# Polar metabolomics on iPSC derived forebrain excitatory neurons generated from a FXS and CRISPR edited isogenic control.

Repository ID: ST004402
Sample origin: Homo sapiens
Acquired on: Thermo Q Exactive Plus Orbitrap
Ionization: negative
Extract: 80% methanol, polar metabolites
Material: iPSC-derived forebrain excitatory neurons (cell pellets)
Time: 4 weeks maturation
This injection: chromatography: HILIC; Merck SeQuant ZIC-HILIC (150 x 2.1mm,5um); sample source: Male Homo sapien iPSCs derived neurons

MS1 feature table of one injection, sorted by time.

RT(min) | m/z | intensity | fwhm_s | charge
12.21 | 155.045 | 3.2e4 | 10 | -
12.23 | 238.910 | 8.3e4 | 76 | -
12.28 | 220.899 | 5.4e4 | 79 | -
12.33 | 234.914 | 7.4e4 | 60 | -
12.35 | 74.992 | 9.2e4 | 25 | -
12.35 | 134.071 | 8.7e4 | 9 | -
12.35 | 297.153 | 3.4e4 | 79 | -
12.38 | 231.014 | 5.7e4 | 15 | -
12.40 | 115.050 | 3.8e4 | 62 | -
12.43 | 121.040 | 2.5e5 | 46 | -
12.43 | 82.040 | 2.4e5 | 13 | -
12.43 | 135.030 | 1.0e5 | 12 | -
12.43 | 169.051 | 8.2e4 | 13 | -
12.43 | 191.093 | 7.4e4 | 12 | -
12.43 | 199.062 | 7.4e4 | 10 | -
12.43 | 151.062 | 6.7e4 | 15 | -
12.43 | 229.084 | 6.3e4 | 12 | -
12.43 | 142.040 | 6.2e4 | 16 | -
12.43 | 97.003 | 6.1e4 | 6 | -
12.43 | 79.029 | 5.9e4 | 26 | -
12.43 | 76.003 | 5.5e4 | 12 | -
12.43 | 219.088 | 5.4e4 | 12 | -
12.43 | 123.030 | 5.3e4 | 12 | -
12.43 | 182.046 | 5.3e4 | 10 | -
12.43 | 94.040 | 5.3e4 | 12 | -
12.43 | 207.088 | 4.9e4 | 6 | -
12.43 | 153.030 | 4.8e4 | 9 | -
12.43 | 269.116 | 4.5e4 | 7 | -
12.43 | 141.029 | 4.2e4 | 6 | -
12.43 | 109.003 | 4.2e4 | 4 | -
12.43 | 216.916 | 4.1e4 | 19 | -
12.43 | 108.032 | 3.6e4 | 15 | -
12.43 | 156.942 | 3.6e4 | 44 | -
12.43 | 197.057 | 3.5e4 | 10 | -
12.43 | 119.043 | 3.5e4 | 25 | -
12.43 | 181.051 | 3.3e4 | 13 | -
12.43 | 192.077 | 3.2e4 | 15 | -
12.45 | 117.020 | 1.1e5 | 9 | -
12.45 | 94.003 | 1.1e5 | 12 | -
12.45 | 156.056 | 8.2e4 | 45 | -
12.45 | 132.019 | 7.4e4 | 12 | -
12.45 | 143.035 | 6.4e4 | 15 | -
12.45 | 203.057 | 6.3e4 | 45 | -
12.45 | 170.046 | 5.4e4 | 41 | -
12.45 | 212.057 | 4.9e4 | 10 | -
12.45 | 104.024 | 4.8e4 | 9 | -
12.45 | 189.041 | 4.2e4 | 13 | -
12.45 | 146.046 | 4.0e4 | 6 | -
12.45 | 218.104 | 3.9e4 | 9 | -
12.45 | 144.019 | 3.9e4 | 15 | -
12.45 | 227.068 | 3.9e4 | 7 | -
12.45 | 147.055 | 3.8e4 | 12 | -
12.45 | 282.111 | 3.8e4 | 12 | -
12.45 | 186.067 | 3.6e4 | 10 | -
12.45 | 197.083 | 3.6e4 | 10 | -
12.45 | 119.035 | 3.4e4 | 9 | -
12.47 | 178.884 | 7.3e4 | 28 | -
12.47 | 274.872 | 5.2e4 | 17 | -
12.47 | 264.100 | 3.5e4 | 7 | -
12.50 | 196.894 | 2.7e5 | 30 | -
12.52 | 145.097 | 2.5e5 | 6 | -
12.55 | 162.959 | 3.9e4 | 30 | -
12.57 | 170.942 | 1.3e5 | 16 | -
12.57 | 197.894 | 3.6e4 | 23 | -
12.60 | 218.104 | 3.5e4 | 14 | -
12.62 | 93.008 | 2.8e5 | 16 | -
12.62 | 94.003 | 1.5e5 | 7 | -
12.62 | 117.020 | 1.5e5 | 7 | -
12.62 | 138.030 | 1.2e5 | 7 | -
12.62 | 140.045 | 9.3e4 | 14 | -
12.62 | 162.078 | 8.5e4 | 30 | -
12.62 | 135.019 | 8.3e4 | 9 | -
12.62 | 98.035 | 8.1e4 | 10 | -
12.62 | 104.024 | 8.0e4 | 14 | -
12.62 | 118.003 | 7.6e4 | 7 | -
12.62 | 149.035 | 7.5e4 | 10 | -
12.62 | 76.003 | 7.1e4 | 7 | -
12.62 | 218.068 | 7.1e4 | 14 | -
12.62 | 170.046 | 6.9e4 | 14 | -
12.62 | 199.073 | 6.7e4 | 54 | -
12.62 | 176.082 | 6.6e4 | 41 | -
12.62 | 230.068 | 6.4e4 | 6 | -
12.62 | 79.029 | 5.8e4 | 13 | -
12.62 | 119.035 | 5.8e4 | 14 | -
12.62 | 100.003 | 5.8e4 | 14 | -
12.62 | 162.030 | 5.5e4 | 23 | -
12.62 | 180.077 | 5.4e4 | 14 | -
12.62 | 97.003 | 5.3e4 | 10 | -
12.62 | 158.054 | 4.7e4 | 14 | -
12.62 | 220.084 | 4.5e4 | 8 | -
12.62 | 201.089 | 4.5e4 | 10 | -
12.62 | 192.077 | 4.4e4 | 12 | -
12.62 | 126.030 | 4.4e4 | 16 | -
12.62 | 117.045 | 4.4e4 | 22 | -
12.62 | 227.105 | 4.3e4 | 7 | -
12.62 | 153.030 | 4.3e4 | 12 | -
12.62 | 108.032 | 4.2e4 | 9 | -
12.62 | 144.019 | 4.2e4 | 6 | -
12.62 | 167.045 | 4.2e4 | 6 | -
12.62 | 168.041 | 4.2e4 | 12 | -
12.62 | 141.030 | 4.1e4 | 32 | -
12.62 | 154.946 | 4.1e4 | 10 | -
12.62 | 155.045 | 3.9e4 | 29 | -
12.62 | 227.068 | 3.9e4 | 9 | -
12.62 | 207.088 | 3.9e4 | 16 | -
12.62 | 136.014 | 3.6e4 | 12 | -
12.62 | 119.043 | 3.6e4 | 9 | -
12.62 | 270.111 | 3.5e4 | 4 | -
12.62 | 95.060 | 3.5e4 | 7 | -
12.62 | 127.014 | 3.3e4 | 6 | -
12.62 | 242.068 | 3.3e4 | 9 | -
12.62 | 140.071 | 3.3e4 | 67 | -
12.64 | 132.039 | 5.8e4 | 16 | -
12.64 | 177.041 | 5.7e4 | 12 | -
12.64 | 147.055 | 4.4e4 | 16 | -
12.64 | 189.041 | 4.1e4 | 13 | -
12.64 | 211.097 | 3.6e4 | 75 | -
12.67 | 215.068 | 3.9e4 | 6 | -
12.72 | 443.942 | 4.3e4 | 13 | -
12.72 | 343.048 | 3.5e4 | 12 | -
12.72 | 233.030 | 3.4e4 | 10 | -
12.74 | 111.008 | 2.0e5 | 29 | -
12.74 | 216.051 | 1.7e5 | 14 | -
12.74 | 284.041 | 1.3e5 | 12 | -
12.74 | 447.942 | 1.1e5 | 13 | 1
12.74 | 462.004 | 8.9e4 | 13 | 1
12.74 | 444.943 | 7.6e4 | 13 | -
12.74 | 173.008 | 7.6e4 | 17 | -
12.74 | 159.527 | 7.2e4 | 13 | -
12.74 | 559.982 | 3.5e4 | 14 | -
12.74 | 440.022 | 1.3e5 | 13 | 1
12.74 | 445.942 | 8.1e4 | 13 | -
12.74 | 418.040 | 3.5e4 | 14 | -
12.76 | 342.044 | 2.8e5 | 13 | -
12.76 | 117.019 | 1.3e5 | 7 | -
12.76 | 196.062 | 1.2e5 | 20 | -
12.76 | 441.944 | 6.8e4 | 13 | 1
12.76 | 265.057 | 6.7e4 | 25 | -
12.76 | 123.030 | 6.5e4 | 12 | -
12.76 | 663.115 | 6.3e4 | 9 | 1
12.76 | 364.026 | 5.2e4 | 13 | -
12.76 | 84.019 | 5.0e4 | 13 | -
12.76 | 141.066 | 4.6e4 | 17 | -
12.76 | 146.046 | 4.5e4 | 19 | -
12.76 | 164.065 | 4.1e4 | 14 | -
12.76 | 115.014 | 4.0e4 | 9 | -
12.76 | 115.050 | 3.9e4 | 35 | -
12.76 | 126.019 | 3.9e4 | 7 | -
12.76 | 186.066 | 3.8e4 | 10 | -
12.76 | 93.044 | 3.7e4 | 14 | -
12.76 | 213.186 | 3.5e4 | 35 | -
12.76 | 187.073 | 3.5e4 | 35 | -
12.77 | 446.943 | 5.4e4 | 13 | -
12.81 | 209.009 | 3.2e4 | 7 | -
12.84 | 165.018 | 5.1e4 | 42 | -
12.84 | 125.899 | 4.0e4 | 13 | -
12.89 | 153.066 | 1.0e5 | 35 | -
12.96 | 274.873 | 4.8e4 | 20 | -
12.96 | 197.894 | 4.2e4 | 19 | -
13.03 | 178.884 | 9.8e4 | 25 | -
13.03 | 165.091 | 5.3e4 | 203 | -
13.03 | 252.924 | 4.7e4 | 36 | -
13.05 | 228.089 | 1.3e5 | 12 | -
13.05 | 117.019 | 1.3e5 | 9 | -
13.05 | 108.055 | 1.2e5 | 13 | -
13.05 | 89.013 | 9.8e4 | 17 | -
13.05 | 205.073 | 9.2e4 | 16 | -
13.05 | 155.035 | 9.0e4 | 17 | -
13.05 | 158.071 | 8.9e4 | 17 | -
13.05 | 143.035 | 8.0e4 | 13 | -
13.05 | 172.051 | 7.8e4 | 16 | -
13.05 | 242.105 | 7.7e4 | 10 | -
13.05 | 203.057 | 6.9e4 | 17 | -
13.05 | 165.077 | 6.9e4 | 19 | -
13.05 | 230.104 | 6.6e4 | 10 | -
13.05 | 219.088 | 6.3e4 | 10 | -
13.05 | 182.046 | 6.3e4 | 13 | -
13.05 | 115.029 | 6.2e4 | 19 | -
13.05 | 207.088 | 5.3e4 | 17 | -
13.05 | 212.057 | 5.2e4 | 16 | -
13.05 | 251.105 | 5.1e4 | 9 | -
13.05 | 158.054 | 5.0e4 | 13 | -
13.05 | 144.019 | 4.9e4 | 12 | -
13.05 | 227.068 | 4.8e4 | 6 | -
13.05 | 172.070 | 4.7e4 | 25 | -
13.05 | 258.100 | 4.3e4 | 6 | -
13.05 | 147.055 | 4.2e4 | 16 | -
13.05 | 178.073 | 4.0e4 | 13 | -
13.05 | 186.067 | 3.9e4 | 16 | -
13.05 | 163.050 | 3.9e4 | 16 | -
13.05 | 188.082 | 3.9e4 | 7 | -
13.05 | 188.046 | 3.7e4 | 12 | -
13.05 | 187.081 | 3.7e4 | 10 | -
13.05 | 227.105 | 3.6e4 | 9 | -
13.05 | 281.116 | 3.6e4 | 4 | -
13.05 | 215.057 | 3.5e4 | 16 | -
13.05 | 215.068 | 3.4e4 | 14 | -
13.05 | 231.089 | 3.4e4 | 7 | -
13.05 | 222.078 | 3.4e4 | 10 | 1
13.05 | 235.074 | 3.4e4 | 4 | -
